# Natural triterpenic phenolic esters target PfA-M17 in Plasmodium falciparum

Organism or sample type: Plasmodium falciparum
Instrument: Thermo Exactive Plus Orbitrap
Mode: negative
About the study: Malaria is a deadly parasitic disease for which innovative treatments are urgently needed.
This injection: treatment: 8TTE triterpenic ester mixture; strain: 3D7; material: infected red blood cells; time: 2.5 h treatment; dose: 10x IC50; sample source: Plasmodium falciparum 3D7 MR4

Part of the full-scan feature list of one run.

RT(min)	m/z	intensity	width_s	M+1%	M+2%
20.24	580.467	1.0e6	4	37	-
20.24	497.321	7.7e5	7	-	-
20.24	410.289	6.9e5	6	-	-
20.24	362.252	6.1e5	4	-	-
20.24	380.326	6.0e5	7	-	-
20.24	496.399	4.6e5	3	-	-
20.24	408.310	3.9e5	6	-	-
20.25	372.258	1.4e6	7	-	-
20.25	410.253	1.2e6	6	26	-
20.25	444.306	6.6e5	5	-	-
20.25	459.367	4.0e5	5	-	-
20.26	350.232	3.2e6	13	22	-
20.26	387.285	2.1e6	7	19	-
20.26	345.230	2.1e6	4	17	33
20.26	437.300	1.7e6	52	27	-
20.26	469.326	1.4e6	13	33	-
20.26	341.279	1.4e6	7	-	-
20.26	373.261	1.3e6	5	-	-
20.26	624.493	1.2e6	4	37	-
20.26	386.301	1.1e6	8	-	-
20.26	360.252	5.7e5	4	-	-
20.26	356.279	4.7e5	5	-	-
20.27	463.316	4.1e6	6	29	-
20.27	371.253	3.3e6	6	-	-
20.27	313.248	1.9e6	6	16	-
20.27	346.201	1.9e6	6	20	-
20.27	439.271	9.9e5	4	-	-
20.27	580.430	8.2e5	7	35	-
20.27	347.209	4.6e5	5	-	-
20.27	349.225	4.6e5	5	-	-
20.28	334.237	2.4e6	6	21	-
20.28	401.264	8.0e5	5	-	-
20.28	277.179	3.9e5	6	-	-
20.29	402.340	1.3e6	8	-	-
20.29	377.292	4.2e5	6	-	-
20.31	329.243	1.3e6	7	18	-
20.31	383.326	5.2e5	6	-	-
20.32	326.305	2.8e6	35	-	-
20.32	349.248	2.6e6	12	21	-
20.32	619.433	1.9e6	4	35	-
20.32	416.263	1.6e6	11	22	-
20.32	433.245	1.2e6	5	-	-
20.32	399.256	1.1e6	10	-	-
20.32	410.301	8.3e5	9	-	-
20.32	443.383	7.4e5	6	26	-
20.32	407.266	4.8e5	7	-	-
20.32	361.269	4.4e5	6	-	-
20.33	302.232	3.5e6	6	18	-
20.33	267.206	8.4e5	9	-	-
20.33	424.341	4.9e5	10	-	-
20.33	374.305	4.7e5	9	-	-
20.34	370.270	4.4e5	5	-	-
20.35	333.230	4.0e6	5	-	-
20.35	340.211	2.3e6	13	22	-
20.35	335.227	1.4e6	5	18	-
20.35	466.363	1.3e6	5	24	-
20.35	368.198	6.7e5	4	-	-
20.35	415.307	5.8e5	10	-	-
20.35	385.342	5.6e5	13	-	-
20.35	416.300	4.9e5	13	-	-
20.35	483.414	4.5e5	3	-	-
20.35	468.367	4.2e5	3	-	-
20.35	420.274	4.1e5	7	-	-
20.35	461.300	1.5e6	10	33	-
20.35	568.540	1.1e6	9	-	-
20.36	375.240	1.4e6	6	17	31
20.36	298.237	1.1e6	8	-	-
20.36	331.259	4.9e5	6	-	-
20.37	465.295	1.5e6	6	25	-
20.37	269.211	6.9e5	6	-	-
20.37	442.327	4.2e5	21	-	-
20.38	279.243	9.9e5	5	-	-
20.39	437.336	1.8e6	6	31	-
20.39	308.222	1.4e6	6	23	-
20.39	263.164	9.6e5	11	-	-
20.39	364.259	7.3e5	4	-	-
20.39	265.180	5.1e5	4	-	-
20.39	381.311	4.6e5	8	-	-
20.39	445.318	4.1e5	7	-	-
20.39	569.543	4.0e5	10	-	-
20.40	297.152	1.1e6	6	-	-
20.40	400.269	6.3e5	9	-	-
20.40	459.367	4.7e5	5	-	-
20.41	436.268	4.9e5	9	-	-
20.43	254.248	8.1e5	5	-	-
20.44	414.332	8.0e5	6	29	-
20.44	404.219	5.1e5	5	-	-
20.44	289.154	4.4e5	5	-	-
20.44	430.363	4.2e5	6	-	-
20.45	368.243	3.7e6	6	20	-
20.45	355.295	1.7e6	8	23	-
20.46	337.285	9.3e5	7	-	-
20.46	537.389	6.8e5	9	31	-
20.47	397.305	3.3e6	7	25	-
20.47	407.290	2.6e6	6	23	-
20.47	393.347	1.3e6	6	24	-
20.47	373.261	1.0e6	5	20	30
20.47	250.180	9.8e5	17	-	-
20.47	450.345	9.4e5	6	-	-
20.47	443.266	4.3e5	8	-	-
